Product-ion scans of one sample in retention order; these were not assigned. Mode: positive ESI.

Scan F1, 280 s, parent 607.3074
strong (>30%): 337.101 303.166 180.098
medium (5-30%): 563.254 545.268 440.434 365.130 317.142 301.145 295.147 219.107 186.051 137.055 120.079

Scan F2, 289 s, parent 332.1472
strong (>30%): 149.056 105.029
medium (5-30%): 150.059
weak (<5%): 242.122 237.117 210.043 190.095 149.134 147.108 144.082 131.053 107.045 106.031 95.082

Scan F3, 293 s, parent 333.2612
strong (>30%): 149.056 105.029
medium (5-30%): 150.060 109.096 107.080 106.032 93.065
weak (<5%): 331.080 315.045 149.125 107.042 105.067 95.085 91.051

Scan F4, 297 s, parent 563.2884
strong (>30%): 413.303 273.161 263.139 253.154 225.157 116.066
medium (5-30%): 561.341 429.311 428.302 337.247 319.238 257.125 226.161 181.130

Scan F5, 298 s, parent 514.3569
strong (>30%): 131.066
medium (5-30%): 483.265 466.254 465.244 447.294 447.233 429.242 313.148 245.116 195.098 173.075 132.068 117.089 103.071

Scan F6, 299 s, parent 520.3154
strong (>30%): 520.317 447.291
medium (5-30%): 449.297 448.295
weak (<5%): 483.270 481.237 447.434 409.177 389.243 313.192 273.165 177.119 163.105 110.068

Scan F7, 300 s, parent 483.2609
strong (>30%): 483.260 465.253 449.277 447.239 431.262 429.225 413.246
medium (5-30%): 467.286 448.244 432.269 430.232 411.219 395.238 378.235

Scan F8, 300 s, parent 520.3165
strong (>30%): 520.315 447.290
medium (5-30%): 449.295 448.295
weak (<5%): 483.265 450.292 389.249 348.215 327.174 289.143 251.173 234.148 166.079 163.108

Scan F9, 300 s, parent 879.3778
strong (>30%): 879.383 703.333 615.231 589.254 512.269 439.179 325.102 291.131 265.153 177.050
medium (5-30%): 616.224 469.263 355.264 351.086

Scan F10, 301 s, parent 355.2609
strong (>30%): 355.262 199.145 185.126 173.130 171.113 159.114 147.114 145.096 133.097 131.082 119.082 107.081 105.065 93.065

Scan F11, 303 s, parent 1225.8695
strong (>30%): 818.583 817.581 373.273
medium (5-30%): 819.587 409.292 392.287 391.283 374.275 355.260
weak (<5%): 820.589 799.573 410.296 375.280 356.263

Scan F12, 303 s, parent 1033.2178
strong (>30%): 840.564 839.560 829.567 828.563 818.588 817.579 431.276 391.284 374.279 373.271 355.260
medium (5-30%): 829.069 625.912 624.415

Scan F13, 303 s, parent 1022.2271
strong (>30%): 818.584 817.585 409.292 391.283 373.273
medium (5-30%): 821.009 819.593 615.395 613.884 613.377 392.285 374.275 356.267 355.264

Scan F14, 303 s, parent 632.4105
strong (>30%): 632.411 355.262
medium (5-30%): 605.900 431.278 374.277 373.269 337.248 337.101 159.113
weak (<5%): 614.910 614.401 605.389 427.231 356.266

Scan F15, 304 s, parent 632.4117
strong (>30%): 632.413 373.270 355.264
medium (5-30%): 630.417 597.412 517.836 432.279 431.272 411.228 356.259 337.105 311.215 293.168 131.066

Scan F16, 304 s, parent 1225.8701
strong (>30%): 817.585 391.283 373.273
medium (5-30%): 819.588 818.584 799.571 431.277 409.289 392.288 374.277 356.266 355.262
weak (<5%): 819.460 375.275

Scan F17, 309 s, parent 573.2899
strong (>30%): 365.136 283.163
medium (5-30%): 571.337 571.303 375.199 363.210 355.186 337.105 311.163 284.169 268.083 172.091 170.075 154.046

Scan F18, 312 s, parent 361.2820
strong (>30%): 163.070 105.029
medium (5-30%): 306.275 175.071 171.119 164.075 145.098 119.082 106.033
weak (<5%): 331.212 325.289 161.090 131.083 93.065

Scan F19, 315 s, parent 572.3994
strong (>30%): 337.102 131.068
medium (5-30%): 542.309 481.389 418.109 401.141 365.133 342.245 276.130 149.094 149.061 127.071 117.090 101.092

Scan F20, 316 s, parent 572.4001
strong (>30%): 131.066
medium (5-30%): 455.083 365.140 355.257 316.202 315.210 293.247 256.169 189.105 180.100 165.049 155.042 149.072 132.068

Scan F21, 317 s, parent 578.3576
strong (>30%): 578.356 505.334
medium (5-30%): 506.337 338.110 337.118 263.160 240.099
weak (<5%): 507.341 304.230 290.196 267.160 212.106 176.104 149.058

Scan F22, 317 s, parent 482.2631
strong (>30%): 289.190 188.138 176.103 158.092
medium (5-30%): 279.165 273.152 245.162 189.139 177.106 169.131 166.082 160.068 159.097 132.077

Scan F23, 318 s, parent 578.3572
strong (>30%): 578.357 505.333
medium (5-30%): 506.333
weak (<5%): 507.346 501.303 429.286 331.209 288.104 265.165 263.160 249.149 245.167 220.138 212.100

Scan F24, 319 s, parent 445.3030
strong (>30%): 445.300
medium (5-30%): 443.319 367.261 227.184 216.100 197.090 193.102 181.094 160.044 148.116 147.113 129.979 95.081 88.017

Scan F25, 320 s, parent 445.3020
strong (>30%): 445.302
medium (5-30%): 431.274 428.249 427.293 427.242 261.094 216.102 203.171 153.093 144.096 135.111 133.099
weak (<5%): 285.154 118.083

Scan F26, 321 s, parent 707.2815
strong (>30%): 365.134
medium (5-30%): 367.245 366.134
weak (<5%): 437.176 410.677 368.249 355.259 338.104 337.200 337.105 243.099 189.128 163.074 101.094

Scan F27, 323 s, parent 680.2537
strong (>30%): 365.133 337.102
medium (5-30%): 366.135 338.102
weak (<5%): 367.240 367.145 365.261 365.201 339.104 261.103 243.098

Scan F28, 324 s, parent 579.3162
strong (>30%): 577.352 505.326 337.100 289.187 263.136
medium (5-30%): 464.251 440.257 351.172 338.105 317.180 266.189 177.105 176.108 149.053

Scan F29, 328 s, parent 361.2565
strong (>30%): 163.073 105.029
medium (5-30%): 275.199 164.073 135.076 121.099 106.032 95.083
weak (<5%): 276.207 187.063 180.103 177.134 135.110 83.078

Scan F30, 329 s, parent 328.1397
strong (>30%): 298.126 268.118 238.106
medium (5-30%): 291.124 277.128 275.130 259.113 257.118 245.113 243.138 208.095 180.097 150.066 149.055

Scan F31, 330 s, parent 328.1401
strong (>30%): 298.130 268.118 259.110 238.109 149.058
medium (5-30%): 280.118 275.128 269.125 258.122 257.116 230.110 215.103 173.127 95.081

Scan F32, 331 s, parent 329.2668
strong (>30%): 149.056 105.029
medium (5-30%): 279.228 268.123 245.114 238.105 227.104 215.106 209.103 201.087 145.095 135.109
weak (<5%): 207.038 91.046

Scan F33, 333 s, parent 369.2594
strong (>30%): 369.258
medium (5-30%): 367.227 353.197 275.107 257.103 220.184 199.141 187.165 174.126 159.117 131.081 107.083 104.026 95.082

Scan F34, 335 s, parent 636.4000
strong (>30%): 636.402 563.377
medium (5-30%): 634.336 565.383 564.376 365.133 337.107 323.211 321.167 191.065
weak (<5%): 411.155 320.200 204.185 133.101

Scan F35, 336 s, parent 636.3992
strong (>30%): 636.401 563.378
medium (5-30%): 633.311 564.376 563.454 465.317 365.139 337.102 323.215 321.205 321.168 319.184
weak (<5%): 555.208 335.130

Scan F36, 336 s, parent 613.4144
strong (>30%): 325.153 313.149 202.081
medium (5-30%): 599.214 491.231 490.224 420.344 367.155 326.152 314.148 245.095 208.057 188.062 146.054

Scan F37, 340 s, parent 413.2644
strong (>30%): 413.265
medium (5-30%): 356.213 355.218 293.213 211.144 180.102 175.145 147.112 136.109 135.113 121.096 105.029
weak (<5%): 157.099 91.055

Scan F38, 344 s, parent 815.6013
strong (>30%): 387.287 369.276 357.276
medium (5-30%): 388.291 375.286 373.270 370.280 359.285 358.280 355.261 339.265 337.251
weak (<5%): 391.281 161.129

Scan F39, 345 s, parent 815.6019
strong (>30%): 387.287 369.277 357.276
medium (5-30%): 388.289 375.288 373.271 370.280 358.280 355.260 339.265 337.249
weak (<5%): 391.283 359.282 161.129

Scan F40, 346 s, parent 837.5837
strong (>30%): 445.290 415.280
medium (5-30%): 837.572 446.293 416.285 414.269 413.263
weak (<5%): 463.299 447.296 445.241 434.288 387.289 369.276 357.274

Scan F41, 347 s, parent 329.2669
strong (>30%): 149.058 105.029
medium (5-30%): 143.081 123.111 109.097 93.067 91.052
weak (<5%): 239.139 208.102 160.106 150.131 141.070 95.084 81.072

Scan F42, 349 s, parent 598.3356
strong (>30%): 208.056 190.047 162.052
medium (5-30%): 470.258 355.260 337.113 319.246 209.061 199.148 191.053 180.100 163.056 149.128 147.115

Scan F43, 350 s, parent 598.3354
strong (>30%): 208.058 162.051
medium (5-30%): 373.276 356.260 355.265 337.248 313.215 303.166 209.061 191.051 190.047 181.108 180.103 163.053

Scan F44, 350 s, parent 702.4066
strong (>30%): 333.179
medium (5-30%): 588.349 587.340 474.258 446.260 369.263 334.181 325.231 287.173 163.071
weak (<5%): 475.258 402.234 361.176 229.155

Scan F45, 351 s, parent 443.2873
strong (>30%): 443.284
medium (5-30%): 291.122 235.105 199.148 177.123 173.127 161.127 159.115 149.056 144.100 135.112 111.074 95.078 85.023

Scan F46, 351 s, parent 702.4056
strong (>30%): 333.178 163.073
medium (5-30%): 677.484 587.350 515.336 474.263 372.209 371.216 365.129 343.152 334.178 325.228 316.172 315.216

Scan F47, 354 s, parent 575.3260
strong (>30%): 319.180 299.171 272.178 271.180
medium (5-30%): 412.263 365.135 345.158 337.108 300.173 261.108 229.152 173.115 149.129 124.108

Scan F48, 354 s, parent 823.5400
strong (>30%): 823.531 805.525
medium (5-30%): 821.521 821.422 806.522 449.252 447.308 432.708 413.232 397.336 373.276 357.279 337.105 315.233

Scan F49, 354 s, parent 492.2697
strong (>30%): 467.266 449.254 413.232 395.224
medium (5-30%): 465.243 451.292 431.242 379.255 367.218 335.193 237.163 225.058 158.115 135.078

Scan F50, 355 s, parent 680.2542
strong (>30%): 365.134 337.104
medium (5-30%): 366.137 338.106
weak (<5%): 541.328 369.251 367.242 367.140 337.203 243.094

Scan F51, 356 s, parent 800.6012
strong (>30%): 413.265 391.284 373.272
medium (5-30%): 431.273 414.268 392.285 374.280 355.263
weak (<5%): 411.251 393.286 356.265 337.244 337.103 309.255

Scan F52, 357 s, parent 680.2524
strong (>30%): 365.134 337.103
medium (5-30%): 366.138 338.108
weak (<5%): 367.138 365.234 363.212 339.115 243.097

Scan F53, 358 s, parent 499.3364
strong (>30%): 499.334
medium (5-30%): 497.316 481.322 426.253 364.164 314.133 215.117 201.155 194.117 184.070 159.112 114.070 109.096 107.081

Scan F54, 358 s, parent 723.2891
strong (>30%): 337.101
medium (5-30%): 680.360 410.170 409.174 408.247 407.242 373.268 338.107 337.200 149.055
weak (<5%): 721.402 364.215 335.215 267.147

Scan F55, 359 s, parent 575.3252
strong (>30%): 299.174 271.178
medium (5-30%): 365.134 320.184 319.182 300.174 272.182 229.156 206.095 172.111
weak (<5%): 366.130 347.179 337.101 158.097

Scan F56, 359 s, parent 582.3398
strong (>30%): 337.101 174.054 146.057
medium (5-30%): 483.333 338.109 192.064 162.054
weak (<5%): 567.325 540.312 366.133 365.134 355.256 262.100 147.058

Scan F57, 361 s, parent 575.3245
strong (>30%): 299.174 271.178
medium (5-30%): 412.250 347.179 337.104 320.188 319.183 300.177 272.180 229.149 206.098 124.108
weak (<5%): 365.134 172.121

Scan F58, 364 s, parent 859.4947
strong (>30%): 437.192
medium (5-30%): 446.298 445.298 439.173 438.194 337.100 149.055
weak (<5%): 779.253 710.441 636.277 445.224 437.120 231.045 207.135

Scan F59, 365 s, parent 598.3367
strong (>30%): 355.261 208.058 190.047 162.052
medium (5-30%): 356.265 191.051 163.055
weak (<5%): 357.272 337.268 319.237 245.149 209.062 199.143 146.056

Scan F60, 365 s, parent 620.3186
strong (>30%): 620.320 413.266 230.040
medium (5-30%): 447.233 431.275 365.132 355.263 337.099 305.208 283.022 231.042 208.056
weak (<5%): 337.279 209.059

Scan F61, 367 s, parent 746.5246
strong (>30%): 131.066 119.084
medium (5-30%): 746.528 744.421 729.508 437.199 429.268 247.154 233.172 189.108 175.131 147.059 132.070 117.087

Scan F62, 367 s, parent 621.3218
strong (>30%): 413.266 230.039
medium (5-30%): 621.323 431.273 414.266 337.104 231.045
weak (<5%): 357.281 307.221 283.026 248.052 211.148 190.052 162.050

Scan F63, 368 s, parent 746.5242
strong (>30%): 131.067
medium (5-30%): 746.534 599.266 437.192 430.276 429.269 407.294 363.240 306.202 305.188 247.151 233.166 189.106 103.082

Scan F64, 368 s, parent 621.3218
strong (>30%): 621.320 413.264 230.038
medium (5-30%): 414.268 337.099 283.016 231.046
weak (<5%): 431.275 413.321 365.141 308.152 279.233 136.085 97.096

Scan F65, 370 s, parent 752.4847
strong (>30%): 752.482 437.193
medium (5-30%): 679.461 575.374 440.275 438.198 388.200 365.131 331.215 299.257 292.199 261.183 249.173 104.120

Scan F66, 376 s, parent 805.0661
strong (>30%): 415.279
medium (5-30%): 609.422 608.918 608.417 434.296 433.290 416.284 410.323 375.286 358.279 357.276
weak (<5%): 785.592 609.920 411.328

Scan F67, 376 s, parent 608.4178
strong (>30%): 357.276
medium (5-30%): 608.414 599.411 467.265 449.258 412.270 358.280
weak (<5%): 450.263 431.246 421.283 403.266 359.282 339.268 337.104

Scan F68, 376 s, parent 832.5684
strong (>30%): 440.275 299.256
medium (5-30%): 441.276 423.266 422.265 379.220 357.277 300.259
weak (<5%): 442.281 437.266 365.138 268.261 216.061 155.007

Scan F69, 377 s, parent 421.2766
strong (>30%): 358.280 357.276
medium (5-30%): 414.233 378.332 376.322 301.186 189.122 180.986 161.130 149.128 149.094 135.113 121.097 105.067

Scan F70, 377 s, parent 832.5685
strong (>30%): 440.275 299.255
medium (5-30%): 442.280 441.275 438.266 437.255 423.266 422.266 366.139 365.131 357.274 300.260
weak (<5%): 216.060 155.008

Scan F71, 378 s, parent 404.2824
strong (>30%): 397.257 357.270 355.270
medium (5-30%): 386.274 379.245 358.278 337.251 243.205 215.171 215.140 149.089 109.097 105.030 95.082

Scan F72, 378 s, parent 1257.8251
strong (>30%): 475.234 473.237
medium (5-30%): 868.526 867.528 866.541 865.602 865.537 864.539 863.501 474.324 474.235 473.322 472.226 471.221

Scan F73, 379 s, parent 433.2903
strong (>30%): 433.285 431.256 415.283
medium (5-30%): 416.288 414.249 413.230 397.263 396.229 358.278 357.279 147.112 135.110 121.094 108.084

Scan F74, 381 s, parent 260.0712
strong (>30%): 245.049 230.024 216.045 203.037 175.042 174.033 130.061
medium (5-30%): 217.049 204.044 202.030 200.065 170.057 159.064 158.056

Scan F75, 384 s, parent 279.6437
strong (>30%): 184.071
medium (5-30%): 266.057 242.155 241.106 240.096 186.067 183.070 181.945 149.009 124.997 113.995 97.020 95.078 91.050

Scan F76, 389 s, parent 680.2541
strong (>30%): 365.134 337.101
medium (5-30%): 366.136 338.108
weak (<5%): 678.440 677.370 483.255 367.135 365.229 339.104 104.103

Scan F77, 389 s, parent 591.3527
strong (>30%): 363.206 335.211 222.128
medium (5-30%): 589.356 476.292 337.205 337.105 336.212 223.128 189.143 188.141 150.065 131.067 104.103

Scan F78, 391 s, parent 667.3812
strong (>30%): 353.264 337.102
medium (5-30%): 354.268 338.104
weak (<5%): 365.130 351.244 339.109 335.216

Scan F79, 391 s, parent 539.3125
strong (>30%): 483.247 104.103
medium (5-30%): 537.321 509.798 502.277 484.253 353.269 337.104 229.152 146.978
weak (<5%): 537.288 483.323 260.198 135.098

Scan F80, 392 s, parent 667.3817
strong (>30%): 353.267 337.101
medium (5-30%): 354.268 339.046 338.110
weak (<5%): 366.137 353.073 351.250 339.108 317.064 273.165 262.888 228.113 191.105

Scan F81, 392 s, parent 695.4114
strong (>30%): 365.136 353.263
medium (5-30%): 693.424 692.390 658.370 460.273 379.145 366.137 353.318 337.103 264.238 243.098 174.038 138.049

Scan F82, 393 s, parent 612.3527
strong (>30%): 208.058 190.047 162.051
medium (5-30%): 593.357 557.198 371.288 369.277 337.098 263.169 210.057 191.047 163.056 162.029 147.111

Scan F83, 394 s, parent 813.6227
strong (>30%): 371.291
medium (5-30%): 809.521 399.328 374.300 372.296 353.231 338.109 337.101 263.142 235.172 149.156 129.086 97.026 86.056

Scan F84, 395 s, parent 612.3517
strong (>30%): 208.057 190.047 162.051
medium (5-30%): 610.175 563.359 423.220 369.277 355.257 337.255 295.152 267.117 163.058 137.092 95.082

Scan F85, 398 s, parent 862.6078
strong (>30%): 862.607 131.065
medium (5-30%): 520.797 467.311 433.240 363.237 337.102 247.152 233.174 175.130 159.135 117.088 104.077 59.043

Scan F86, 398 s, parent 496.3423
strong (>30%): 184.071
medium (5-30%): 437.206 355.261 336.244 325.274 299.253 291.240 289.187 286.152 258.107 155.007 121.093 109.099 101.055

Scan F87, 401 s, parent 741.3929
strong (>30%): 337.101
medium (5-30%): 427.279 338.105
weak (<5%): 428.292 427.343 425.265 399.216 339.107 338.153 338.061 335.209 149.058

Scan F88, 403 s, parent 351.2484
strong (>30%): 351.244
medium (5-30%): 342.248 288.082 287.116 259.101 245.110 231.044 229.147 197.079 192.871 163.013 162.155 121.095 83.083

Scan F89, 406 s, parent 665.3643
strong (>30%): 351.247 337.102
medium (5-30%): 353.261 352.253
weak (<5%): 663.451 614.344 544.339 485.259 370.268 351.168 349.237 338.109 293.238 292.219

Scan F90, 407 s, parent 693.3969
strong (>30%): 365.135 351.248
medium (5-30%): 366.138 353.263 352.247 349.229 337.100
weak (<5%): 604.364 461.240 367.138 359.158 329.170 285.947 201.156

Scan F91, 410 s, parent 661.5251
strong (>30%): 351.250 337.103 297.237 279.229
medium (5-30%): 365.139 349.241 347.254 338.104 329.272 319.229 280.233 261.219 173.111
weak (<5%): 243.210

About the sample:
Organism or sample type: Mus musculus
Acquired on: maXis
Preparation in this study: Feces extracted overnight in 70:30 methanol-water, homogenized; C18 HPLC or UPLC with water-acetonitrile 0.1% formic acid gradient; Bruker maXis qTOF, positive-ion data-dependent MS/MS.
Run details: strain: C57BL/6NHsd; material: feces
Project: Letrozole Treated Mice Fecal Metabolome
